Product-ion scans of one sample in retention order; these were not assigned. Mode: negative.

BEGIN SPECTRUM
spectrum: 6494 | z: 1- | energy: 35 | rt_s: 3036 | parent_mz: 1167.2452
# Mass	Abund (%)
1122.8158	4
1120.3669	10
1077.9343	16
1048.7910	7
944.3496	16
831.6216	8
649.9377	5
606.1127	100
605.2124	60
563.0657	5
474.0080	6
473.3427	4
353.7004	10
END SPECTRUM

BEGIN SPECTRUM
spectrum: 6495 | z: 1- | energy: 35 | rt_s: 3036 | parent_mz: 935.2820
# Mass	Abund (%)
917.1701	12
891.5763	38
739.0850	27
627.3215	16
626.0662	47
609.1350	13
608.3602	22
604.8705	29
597.4619	100
547.0319	13
535.4856	71
399.2103	60
END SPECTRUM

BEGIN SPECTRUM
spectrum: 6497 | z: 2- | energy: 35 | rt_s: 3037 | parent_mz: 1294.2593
# Mass	Abund (%)
1274.5903	52
1213.6117	100
1118.7682	68
1027.9690	62
984.4916	57
END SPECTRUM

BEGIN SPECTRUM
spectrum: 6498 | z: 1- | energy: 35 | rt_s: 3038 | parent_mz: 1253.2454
# Mass	Abund (%)
1236.3903	31
1221.1323	84
1217.4467	50
1191.3254	49
1178.3293	37
1152.2177	14
1134.1809	100
END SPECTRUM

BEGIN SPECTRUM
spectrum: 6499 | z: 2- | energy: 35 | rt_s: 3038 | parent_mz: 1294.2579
# Mass	Abund (%)
1262.9060	56
1201.6207	100
1131.6416	20
1117.3950	22
1085.0803	32
1082.1108	68
955.6356	32
END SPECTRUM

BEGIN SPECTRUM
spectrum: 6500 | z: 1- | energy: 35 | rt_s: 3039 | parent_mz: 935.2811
# Mass	Abund (%)
917.4793	16
873.2379	58
801.0946	16
771.4749	19
739.3610	68
664.9396	53
627.5810	46
626.7725	100
609.5965	44
571.1392	17
533.2799	22
279.2756	43
END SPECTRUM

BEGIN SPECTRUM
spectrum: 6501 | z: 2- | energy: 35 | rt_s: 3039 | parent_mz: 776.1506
# Mass	Abund (%)
761.2986	25
757.3711	25
746.2275	100
734.3216	30
715.4528	23
688.5452	19
613.0928	39
599.4128	62
584.5224	21
566.0645	59
483.3022	47
457.3544	28
448.3591	32
340.0649	56
312.9458	67
END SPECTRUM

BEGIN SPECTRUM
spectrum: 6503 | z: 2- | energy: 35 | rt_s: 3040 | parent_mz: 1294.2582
# Mass	Abund (%)
1233.6953	60
1151.5925	45
755.2334	35
709.2396	35
581.3246	100
563.5079	30
END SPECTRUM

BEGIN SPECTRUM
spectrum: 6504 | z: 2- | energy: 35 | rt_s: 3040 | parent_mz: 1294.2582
# Mass	Abund (%)
1249.4031	54
1231.0460	100
1163.1067	35
1131.2423	22
1117.4052	57
940.9043	68
END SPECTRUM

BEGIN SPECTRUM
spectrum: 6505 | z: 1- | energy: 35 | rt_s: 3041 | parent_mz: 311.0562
# Mass	Abund (%)
283.1746	9
268.0484	100
253.2124	2
END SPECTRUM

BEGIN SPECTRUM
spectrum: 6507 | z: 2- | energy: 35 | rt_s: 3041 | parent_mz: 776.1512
# Mass	Abund (%)
821.6028	22
758.9095	35
757.5073	100
745.9213	40
731.3306	35
728.1306	31
723.2853	31
687.9241	19
656.2761	38
631.3218	33
612.3052	45
600.3140	18
507.5164	29
484.1099	29
451.2067	25
448.0665	37
429.3121	22
219.1591	20
END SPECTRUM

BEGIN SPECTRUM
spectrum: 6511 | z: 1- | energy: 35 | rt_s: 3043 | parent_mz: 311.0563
# Mass	Abund (%)
283.1104	9
268.0251	100
253.0175	1
END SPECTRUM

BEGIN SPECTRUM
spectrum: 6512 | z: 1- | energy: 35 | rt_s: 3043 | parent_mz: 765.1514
# Mass	Abund (%)
747.2114	16
730.3726	5
723.9683	8
721.6628	5
678.2498	100
677.6402	49
646.4767	5
635.3295	5
618.3410	14
617.5067	12
586.2639	6
555.1055	13
525.4235	6
422.3543	8
371.3145	7
367.0414	5
300.1608	9
243.2541	5
END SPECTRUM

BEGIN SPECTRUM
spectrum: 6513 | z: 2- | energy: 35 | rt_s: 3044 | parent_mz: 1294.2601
# Mass	Abund (%)
1277.3601	99
1247.3120	70
1119.5889	79
559.5535	100
END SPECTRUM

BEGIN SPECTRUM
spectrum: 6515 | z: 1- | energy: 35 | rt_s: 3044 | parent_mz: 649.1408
# Mass	Abund (%)
631.3397	4
607.2155	96
606.4095	25
605.5131	12
589.2349	100
588.1962	22
587.3558	10
546.8461	5
529.4160	3
505.3152	11
492.5735	4
487.3782	9
485.1616	4
473.1295	3
471.8952	7
469.2314	3
449.5440	2
269.2449	4
END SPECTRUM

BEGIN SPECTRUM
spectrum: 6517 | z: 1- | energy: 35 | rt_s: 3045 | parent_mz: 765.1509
# Mass	Abund (%)
747.4916	14
738.4153	6
723.8799	15
690.3872	8
679.0221	7
678.0439	100
646.3349	6
645.6457	7
636.1859	11
633.5419	6
621.2523	11
579.4311	17
547.9411	7
511.4821	17
440.0148	7
300.1335	7
270.0514	18
269.1613	13
END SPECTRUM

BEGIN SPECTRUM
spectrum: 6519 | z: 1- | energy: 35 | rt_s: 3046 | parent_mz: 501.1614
# Mass	Abund (%)
417.2163	6
399.1661	100
381.1961	2
285.1912	3
267.0865	2
163.0580	1
151.9558	3
END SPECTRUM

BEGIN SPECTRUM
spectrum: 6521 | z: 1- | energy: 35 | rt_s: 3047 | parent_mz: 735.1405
# Mass	Abund (%)
717.3364	13
716.4706	36
705.7378	21
704.5413	29
699.4730	14
690.5638	27
649.6276	20
647.1904	25
603.4643	16
600.0065	12
577.3164	12
563.2465	29
559.4604	100
557.3626	14
551.2855	12
540.0853	14
402.8851	19
387.4549	20
END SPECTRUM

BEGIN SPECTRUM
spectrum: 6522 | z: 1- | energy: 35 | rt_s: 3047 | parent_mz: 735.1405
# Mass	Abund (%)
718.2108	22
717.2440	38
705.4810	43
699.2145	15
692.4566	18
691.6691	26
690.8435	28
675.3061	11
673.1778	10
655.4954	9
649.2943	10
648.3358	10
646.9263	20
645.4294	32
605.1702	10
577.8162	13
559.3978	100
542.5173	12
END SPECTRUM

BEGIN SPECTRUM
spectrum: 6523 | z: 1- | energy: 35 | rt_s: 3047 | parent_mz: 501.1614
# Mass	Abund (%)
417.2485	6
399.1604	100
381.1508	1
355.1558	1
285.0853	3
267.1272	2
152.0574	3
END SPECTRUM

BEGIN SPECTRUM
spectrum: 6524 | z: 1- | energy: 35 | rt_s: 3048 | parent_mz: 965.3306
# Mass	Abund (%)
947.7525	40
928.8561	55
923.0272	100
921.8206	30
905.7921	37
887.8028	38
881.0842	33
844.7143	35
802.9581	41
785.6902	30
769.0020	39
740.4505	41
653.5237	52
604.8989	56
599.2858	44
562.9557	73
411.3834	46
319.3296	73
END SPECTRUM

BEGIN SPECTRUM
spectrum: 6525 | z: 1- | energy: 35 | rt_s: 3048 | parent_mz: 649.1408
# Mass	Abund (%)
640.5934	12
632.3491	19
631.2970	42
608.0963	100
607.4032	42
606.2599	19
605.3205	8
590.3040	100
589.1741	45
588.0840	31
587.0649	8
505.1832	14
493.0719	8
487.4509	10
473.3895	64
468.2380	8
467.3702	10
380.3075	7
END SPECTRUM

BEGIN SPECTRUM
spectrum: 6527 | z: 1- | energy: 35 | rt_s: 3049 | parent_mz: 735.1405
# Mass	Abund (%)
717.2639	48
716.5943	15
705.4328	47
704.3303	46
691.2786	29
690.2645	17
687.1021	21
649.0987	21
647.1559	65
633.1934	15
615.2684	17
605.2895	14
563.2807	30
559.1276	100
557.2968	16
554.4801	15
553.4112	14
529.4572	14
END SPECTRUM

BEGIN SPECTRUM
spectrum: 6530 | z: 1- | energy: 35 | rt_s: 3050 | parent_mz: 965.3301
# Mass	Abund (%)
947.1813	100
933.3477	27
921.3804	52
905.7596	35
901.3336	47
887.7919	35
875.4982	27
803.4667	32
789.2050	36
753.2276	51
655.4966	42
605.2341	37
595.2454	46
587.0184	59
563.5287	27
533.4883	58
447.4138	30
314.9130	48
END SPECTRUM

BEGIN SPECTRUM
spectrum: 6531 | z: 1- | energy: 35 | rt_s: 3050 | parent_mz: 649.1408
# Mass	Abund (%)
632.4047	20
631.2723	36
619.5297	9
608.2737	100
607.3028	49
606.1807	27
605.3090	35
590.2178	96
589.1004	17
588.1907	28
547.4841	8
517.5432	14
506.1721	8
505.5548	12
487.3904	29
474.3643	9
473.2369	58
467.2557	7
END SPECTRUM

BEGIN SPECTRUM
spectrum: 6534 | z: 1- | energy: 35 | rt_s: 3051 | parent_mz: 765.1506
# Mass	Abund (%)
747.3893	2
746.2792	2
721.0507	2
720.2646	3
679.0350	1
677.0087	100
635.1731	4
617.1380	16
575.2606	1
564.4154	1
547.2292	1
546.2429	2
269.2408	1
END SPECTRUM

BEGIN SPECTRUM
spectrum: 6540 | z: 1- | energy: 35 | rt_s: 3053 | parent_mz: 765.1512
# Mass	Abund (%)
747.1670	1
746.1908	2
721.2717	2
720.6047	3
719.9905	1
679.1999	2
677.0500	100
635.1392	6
617.1509	14
575.1595	2
546.2333	2
END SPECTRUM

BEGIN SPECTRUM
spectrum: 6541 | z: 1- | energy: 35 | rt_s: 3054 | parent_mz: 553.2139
# Mass	Abund (%)
538.3185	14
535.3259	10
534.5370	6
523.3323	3
517.3803	3
509.3179	100
507.3944	2
505.2398	4
491.2678	2
473.1465	3
445.3265	2
430.9719	2
417.3133	4
399.1390	11
392.9789	2
389.2070	2
343.0640	3
201.0516	4
END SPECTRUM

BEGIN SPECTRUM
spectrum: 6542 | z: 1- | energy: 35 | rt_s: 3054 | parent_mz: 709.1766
# Mass	Abund (%)
589.2162	1
563.1475	12
545.1962	100
269.1852	2
END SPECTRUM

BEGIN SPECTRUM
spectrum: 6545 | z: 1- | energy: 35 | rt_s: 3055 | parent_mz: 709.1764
# Mass	Abund (%)
589.1215	1
563.2091	11
545.1773	100
269.1339	2
END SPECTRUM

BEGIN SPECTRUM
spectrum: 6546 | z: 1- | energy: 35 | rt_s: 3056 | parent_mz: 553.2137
# Mass	Abund (%)
538.2540	4
535.1945	3
509.2482	100
505.4108	2
493.2261	1
417.3448	1
399.1838	6
373.1082	1
349.1890	1
201.0732	3
END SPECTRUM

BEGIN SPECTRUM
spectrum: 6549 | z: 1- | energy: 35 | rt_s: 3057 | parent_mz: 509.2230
# Mass	Abund (%)
491.1970	49
467.2283	61
465.2781	53
449.2571	74
447.1199	13
423.3041	16
405.3409	76
391.2943	7
387.2069	11
347.2691	38
329.2141	100
291.1901	36
285.2311	10
267.2410	7
255.1416	8
241.1656	27
223.2458	32
174.9625	8
END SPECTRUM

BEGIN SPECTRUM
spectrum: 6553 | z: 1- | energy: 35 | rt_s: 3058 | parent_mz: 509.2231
# Mass	Abund (%)
491.2354	55
467.3358	68
465.2150	45
449.1851	65
447.1446	7
405.2017	68
403.2765	6
387.1615	8
347.1688	27
329.2019	100
311.1666	6
291.2239	23
285.2080	8
255.1036	6
241.2122	31
223.1179	29
174.9234	11
157.0748	6
END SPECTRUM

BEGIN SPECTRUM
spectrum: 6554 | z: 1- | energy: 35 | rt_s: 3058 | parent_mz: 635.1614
# Mass	Abund (%)
617.1822	4
593.2410	26
575.1227	23
573.3597	1
533.4423	3
503.1153	2
491.2310	5
473.1172	3
341.0786	5
299.0378	100
285.1319	1
284.0453	20
END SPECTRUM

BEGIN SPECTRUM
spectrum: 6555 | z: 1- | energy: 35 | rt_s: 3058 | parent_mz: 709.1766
# Mass	Abund (%)
649.3184	1
589.1379	2
564.2352	3
563.1970	11
546.2126	25
545.1700	100
269.1489	2
END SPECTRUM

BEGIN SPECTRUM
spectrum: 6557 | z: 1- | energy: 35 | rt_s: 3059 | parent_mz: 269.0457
# Mass	Abund (%)
269.0482	100
241.2601	3
227.0273	12
226.1605	4
225.0298	42
223.9363	8
201.0899	9
197.1004	10
196.2386	7
183.1056	8
182.2125	3
181.0865	6
180.0125	2
169.0728	4
159.0851	3
150.9337	8
148.9523	9
117.0243	4
END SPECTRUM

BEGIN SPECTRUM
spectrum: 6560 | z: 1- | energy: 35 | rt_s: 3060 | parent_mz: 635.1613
# Mass	Abund (%)
617.3276	2
616.6465	1
593.2216	26
590.5016	1
575.1414	17
573.2975	2
533.3651	6
503.2168	5
491.3071	12
490.5534	1
489.1332	1
473.0661	3
341.0977	5
299.1006	100
285.1324	2
284.0681	22
END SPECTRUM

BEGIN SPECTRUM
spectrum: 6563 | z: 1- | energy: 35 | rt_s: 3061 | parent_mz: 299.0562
# Mass	Abund (%)
284.0936	100
END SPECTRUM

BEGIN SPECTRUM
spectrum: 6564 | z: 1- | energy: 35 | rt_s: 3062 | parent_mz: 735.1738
# Mass	Abund (%)
717.2064	12
715.8542	3
705.1298	2
704.2932	3
691.1572	100
690.5049	20
675.4017	4
674.2822	2
673.3389	17
672.6833	7
649.0395	6
647.2726	62
645.1292	11
643.9425	3
615.1055	3
587.2320	7
559.5449	3
531.3528	2
END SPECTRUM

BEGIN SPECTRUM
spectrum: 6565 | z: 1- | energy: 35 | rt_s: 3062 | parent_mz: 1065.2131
# Mass	Abund (%)
1047.5154	77
1029.3877	34
1021.1511	66
975.1379	47
903.4136	27
889.2416	100
771.7339	22
757.3799	28
753.6628	49
714.9594	70
625.4823	46
600.2258	27
595.6443	46
577.1947	51
495.2711	22
454.9420	27
449.3481	38
367.2402	30
END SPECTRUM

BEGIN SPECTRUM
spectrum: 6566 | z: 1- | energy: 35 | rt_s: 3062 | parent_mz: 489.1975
# Mass	Abund (%)
474.1150	3
471.1784	15
461.2215	2
447.1128	2
445.3861	3
443.1335	100
429.2116	10
381.0762	2
367.1314	24
355.3181	2
327.1950	7
313.0765	3
309.2457	5
286.1764	4
285.1143	81
284.0021	11
283.3560	4
163.0789	3
END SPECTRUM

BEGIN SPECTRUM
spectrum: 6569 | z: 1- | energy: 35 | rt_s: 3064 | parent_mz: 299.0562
# Mass	Abund (%)
284.0507	100
END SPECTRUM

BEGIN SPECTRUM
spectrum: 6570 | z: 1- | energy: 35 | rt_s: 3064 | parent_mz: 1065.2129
# Mass	Abund (%)
1047.4091	74
1037.1807	20
1035.3596	21
1021.1580	55
919.4347	28
912.7352	35
903.5319	51
889.2932	53
776.7814	13
771.2974	100
763.3519	25
595.3042	13
449.3542	29
327.9573	13
299.1060	41
END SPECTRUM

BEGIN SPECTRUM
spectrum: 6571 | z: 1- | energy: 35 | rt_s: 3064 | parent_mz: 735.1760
# Mass	Abund (%)
717.2457	18
705.3412	3
704.3027	2
699.1779	2
691.0603	100
689.1799	2
675.1089	3
673.1070	22
661.2006	2
649.0527	4
647.2570	36
645.3812	6
605.3537	2
587.2659	3
563.0939	2
561.3012	2
559.3625	6
285.1107	4
END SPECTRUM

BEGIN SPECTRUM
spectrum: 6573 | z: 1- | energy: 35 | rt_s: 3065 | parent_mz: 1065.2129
# Mass	Abund (%)
1048.4205	29
1047.5996	43
1022.2029	15
1021.2842	31
1017.3557	25
889.5344	100
810.1584	28
777.3661	28
772.1244	18
771.4182	33
620.2568	17
597.2404	17
595.4420	36
564.4612	24
496.4452	48
474.0433	30
444.3166	17
432.1233	15
END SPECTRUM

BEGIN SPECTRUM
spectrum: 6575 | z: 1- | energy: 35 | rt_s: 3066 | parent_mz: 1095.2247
# Mass	Abund (%)
1077.2776	12
1067.4791	2
1053.4031	9
1051.5032	13
1035.1915	6
1009.0461	4
991.4991	2
957.3389	4
919.4915	100
899.4717	3
879.5712	2
819.5265	2
807.6992	5
695.2832	1
605.2411	8
587.0419	8
544.9777	2
488.0975	3
END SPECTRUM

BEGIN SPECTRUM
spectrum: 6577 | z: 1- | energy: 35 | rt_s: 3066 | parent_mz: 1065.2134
# Mass	Abund (%)
1048.1123	24
1047.2572	100
1034.5713	28
1029.4678	40
1004.5643	33
980.0137	27
950.7286	36
921.0305	41
890.4041	25
615.3983	40
613.0880	54
608.3778	29
596.4076	90
594.2802	45
503.1667	75
501.3367	22
474.3244	33
473.2173	54
END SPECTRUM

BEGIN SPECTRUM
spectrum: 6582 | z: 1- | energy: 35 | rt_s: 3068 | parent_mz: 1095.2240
# Mass	Abund (%)
1078.4517	30
1052.4236	43
1051.4513	30
1036.8307	9
1010.0699	14
997.4967	20
964.2715	8
920.4506	100
919.8153	44
919.1844	99
871.2407	8
838.4606	10
663.6454	17
605.2827	21
587.2250	18
562.9745	10
542.5388	17
503.3208	11
END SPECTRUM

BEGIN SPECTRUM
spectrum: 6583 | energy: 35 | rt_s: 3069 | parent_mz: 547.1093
# Mass	Abund (%)
531.3448	14
529.3520	100
528.1564	19
526.2074	22
503.2474	30
501.2126	40
489.2571	17
486.2663	36
471.1589	26
427.1942	14
381.1130	33
341.1359	20
271.0819	20
270.1581	78
269.0963	71
243.1974	14
196.0358	14
167.2064	14
END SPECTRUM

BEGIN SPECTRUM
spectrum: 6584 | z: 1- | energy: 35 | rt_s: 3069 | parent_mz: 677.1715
# Mass	Abund (%)
635.1685	15
633.1334	100
617.1230	21
591.1785	2
575.2385	3
299.0813	5
END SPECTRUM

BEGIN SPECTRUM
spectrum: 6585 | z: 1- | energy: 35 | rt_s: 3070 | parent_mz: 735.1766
# Mass	Abund (%)
718.3763	29
717.3567	100
705.2877	6
704.2504	6
701.3506	6
692.3425	13
691.3666	34
675.4206	5
673.9354	7
659.7014	8
655.3200	9
648.2180	9
646.2919	8
645.3201	10
560.5114	21
559.3851	40
537.5345	8
489.3950	6
END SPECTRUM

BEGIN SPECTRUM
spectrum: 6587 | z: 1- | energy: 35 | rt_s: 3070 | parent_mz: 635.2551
# Mass	Abund (%)
617.1369	2
593.2204	5
575.2249	5
573.3359	11
533.2069	51
491.2474	100
489.3441	1
488.2107	1
459.2954	1
341.1174	1
299.1653	18
284.1520	4
END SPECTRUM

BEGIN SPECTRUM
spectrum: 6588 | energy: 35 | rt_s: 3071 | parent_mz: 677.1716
# Mass	Abund (%)
635.2359	13
633.2065	100
617.1628	21
591.3124	1
575.2612	2
299.1374	6
END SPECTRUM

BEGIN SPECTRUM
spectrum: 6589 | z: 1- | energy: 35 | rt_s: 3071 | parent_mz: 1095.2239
# Mass	Abund (%)
1079.3579	19
1078.0012	11
1064.5322	9
1054.2134	7
1053.2225	16
1052.4862	32
1036.3799	10
921.4016	73
920.4318	100
893.0558	4
844.7850	5
696.0428	5
682.6725	5
606.5450	4
605.1244	7
587.2391	6
447.3406	3
417.2431	4
END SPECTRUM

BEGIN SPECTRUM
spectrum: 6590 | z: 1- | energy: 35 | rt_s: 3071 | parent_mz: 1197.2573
# Mass	Abund (%)
1179.4304	100
1153.3119	58
1110.7892	18
1029.4346	34
1017.4109	46
925.5786	40
919.3317	66
909.1930	34
795.2554	65
774.7769	23
703.0516	78
650.1759	37
649.4249	62
547.2581	72
546.0899	91
END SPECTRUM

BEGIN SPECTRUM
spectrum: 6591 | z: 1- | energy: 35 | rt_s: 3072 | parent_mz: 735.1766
# Mass	Abund (%)
718.4075	45
717.3375	100
705.2186	3
703.9504	3
701.3056	6
692.1076	6
691.2118	8
687.3249	3
675.3445	4
645.2253	5
639.8760	4
634.2581	2
630.8900	3
575.2594	3
560.3169	7
559.2910	20
518.7381	2
285.1038	2
END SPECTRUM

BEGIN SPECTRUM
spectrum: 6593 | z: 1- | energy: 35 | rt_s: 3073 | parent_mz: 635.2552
# Mass	Abund (%)
617.2991	1
593.2688	5
575.2475	5
573.3329	11
533.2072	58
491.2392	100
489.3549	1
488.1254	2
473.1594	1
299.1792	12
284.0447	3
END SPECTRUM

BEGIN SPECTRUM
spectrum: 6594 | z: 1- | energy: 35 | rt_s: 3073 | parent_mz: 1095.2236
# Mass	Abund (%)
1078.1436	22
1053.5391	35
1052.3887	82
1036.9437	9
1036.3424	11
1025.6512	7
991.2468	8
947.5768	14
921.4510	100
920.3142	87
919.3778	59
697.5387	11
654.3684	7
637.9494	7
633.4939	6
546.3203	6
417.1755	13
399.4552	7
END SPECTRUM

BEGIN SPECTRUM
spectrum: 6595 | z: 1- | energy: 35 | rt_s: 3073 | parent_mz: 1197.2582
# Mass	Abund (%)
1179.1544	67
1021.5862	26
1020.4927	19
1001.2941	30
974.9983	23
926.2479	43
802.6411	38
795.2457	28
786.5964	38
605.1763	100
577.5897	30
564.3116	19
END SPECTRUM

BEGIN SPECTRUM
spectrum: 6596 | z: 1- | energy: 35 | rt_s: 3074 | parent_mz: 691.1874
# Mass	Abund (%)
673.2983	100
672.6494	19
661.2440	15
647.4956	4
631.3013	8
629.3778	2
605.1491	9
587.2530	32
559.0617	1
547.3269	3
546.7061	3
539.1411	2
533.7427	1
515.4033	4
514.5029	2
513.6884	2
510.5835	1
465.5611	1
END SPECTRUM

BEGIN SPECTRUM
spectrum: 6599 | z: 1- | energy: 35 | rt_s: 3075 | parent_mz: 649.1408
# Mass	Abund (%)
631.2802	47
630.2387	35
621.3137	19
607.1862	25
606.1400	9
605.2534	40
604.2889	25
603.1392	12
602.0540	7
589.1649	37
588.2193	13
587.1506	17
569.3510	8
517.3111	13
487.2346	12
473.2891	100
472.3201	98
471.4020	29
END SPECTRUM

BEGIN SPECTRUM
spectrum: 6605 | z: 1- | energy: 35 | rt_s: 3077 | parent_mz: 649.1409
# Mass	Abund (%)
632.7106	17
631.4007	78
630.2979	70
621.2549	26
617.1041	17
607.3610	50
605.1930	76
604.2132	47
603.2434	13
589.3156	86
588.0791	22
587.2384	26
487.5608	26
473.4542	100
472.3411	99
471.5601	57
467.4103	14
299.2064	14
END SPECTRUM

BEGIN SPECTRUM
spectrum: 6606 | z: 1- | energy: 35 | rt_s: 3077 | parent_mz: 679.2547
# Mass	Abund (%)
661.3885	2
647.2454	100
646.3979	18
635.1951	19
634.2452	15
603.3240	57
602.4583	8
561.2877	1
END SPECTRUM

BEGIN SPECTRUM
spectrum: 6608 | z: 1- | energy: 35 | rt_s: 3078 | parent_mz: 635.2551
# Mass	Abund (%)
618.2181	2
594.1854	4
576.2104	5
574.2711	15
573.3587	2
534.3127	56
533.2325	13
492.3471	100
491.2483	32
474.0955	2
300.1940	8
299.0790	6
285.1567	2
284.1505	1
END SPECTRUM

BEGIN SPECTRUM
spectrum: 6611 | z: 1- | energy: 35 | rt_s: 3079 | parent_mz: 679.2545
# Mass	Abund (%)
661.3821	3
648.1808	37
647.2273	100
635.1781	1
604.2451	22
603.3115	51
561.2411	1
END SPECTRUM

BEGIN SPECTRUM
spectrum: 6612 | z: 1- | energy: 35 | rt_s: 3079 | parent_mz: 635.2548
# Mass	Abund (%)
618.1799	4
594.2680	3
576.1953	5
574.2766	11
573.5832	5
534.2407	61
533.2972	25
504.2455	1
492.2480	100
491.2159	48
474.2086	1
460.2744	2
300.2133	9
299.0944	9
285.1181	3
284.0473	2
END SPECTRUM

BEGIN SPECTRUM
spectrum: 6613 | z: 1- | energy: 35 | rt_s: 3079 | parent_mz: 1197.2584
# Mass	Abund (%)
1035.0627	18
925.1967	41
837.7921	14
754.3772	25
652.7009	15
627.0126	19
606.2771	29
605.3802	100
528.1492	17
END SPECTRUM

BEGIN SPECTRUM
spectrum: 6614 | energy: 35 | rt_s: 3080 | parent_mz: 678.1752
# Mass	Abund (%)
660.5179	4
659.4127	9
646.2801	100
645.5969	23
636.3350	9
635.2160	7
634.2499	52
632.9518	3
618.2848	16
617.1157	7
602.3483	74
601.4576	5
586.0522	2
584.2738	4
551.3944	2
545.4197	2
501.3203	3
299.3222	3
END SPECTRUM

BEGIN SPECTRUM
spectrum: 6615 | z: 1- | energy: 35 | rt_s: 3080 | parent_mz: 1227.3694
# Mass	Abund (%)
1197.4067	22
1191.0345	38
1065.5249	41
1051.0962	24
1041.2510	80
959.5751	53
932.5747	41
875.5303	78
660.5321	34
352.0046	100
END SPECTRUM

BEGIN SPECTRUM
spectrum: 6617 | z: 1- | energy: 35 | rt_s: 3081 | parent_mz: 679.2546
# Mass	Abund (%)
662.3117	1
661.3579	6
648.1968	50
647.2503	100
619.3134	1
604.2581	31
603.2764	46
562.3218	1
503.3632	2
END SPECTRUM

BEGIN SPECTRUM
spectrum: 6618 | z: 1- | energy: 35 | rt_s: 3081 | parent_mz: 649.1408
# Mass	Abund (%)
632.2979	44
631.4011	48
618.2170	21
617.3585	45
614.2919	17
608.0558	18
606.1323	9
605.3189	10
590.2720	18
574.1925	16
573.3298	15
517.3987	12
506.2661	9
505.4772	12
488.4672	9
487.2223	11
474.3335	27
473.3980	100
END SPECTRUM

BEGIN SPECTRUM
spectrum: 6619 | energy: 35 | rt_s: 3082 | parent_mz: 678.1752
# Mass	Abund (%)
660.3429	2
659.3502	5
646.2422	100
645.2224	6
636.2094	5
635.2344	1
634.2102	35
633.3015	7
618.0660	12
617.0302	6
605.3099	1
602.2236	57
584.3063	1
576.2936	1
560.2914	3
502.3482	1
501.3227	1
299.2038	2
END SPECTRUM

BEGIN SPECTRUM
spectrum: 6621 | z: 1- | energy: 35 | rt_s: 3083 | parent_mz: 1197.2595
# Mass	Abund (%)
1180.1560	100
1154.3859	62
1153.7559	40
1152.2532	21
1110.1422	33
1066.5537	18
1046.3864	31
1034.6293	26
1027.3853	29
1017.2887	15
1012.2532	17
999.6980	15
889.4528	23
606.3157	24
605.4490	43
529.9480	17
END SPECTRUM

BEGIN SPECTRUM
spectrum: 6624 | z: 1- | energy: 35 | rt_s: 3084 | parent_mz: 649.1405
# Mass	Abund (%)
632.4055	38
631.3403	51
621.3780	9
618.0349	19
617.1688	14
608.2684	6
606.2816	13
605.4787	9
590.3764	19
589.4133	10
588.3690	8
573.1672	14
506.3285	12
505.2583	8
504.2085	7
474.3770	20
473.3050	100
471.4164	6
END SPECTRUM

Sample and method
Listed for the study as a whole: Petroselinum crispum, blank sample
Acquired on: LTQ-FT (Thermo Fisher Scientific)
Sample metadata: organism: Petroselinum crispum; tissue: shoot; treatment: greenhouse grown, 15N labeled
Dataset: LC-MS analysis of parsley
Accession: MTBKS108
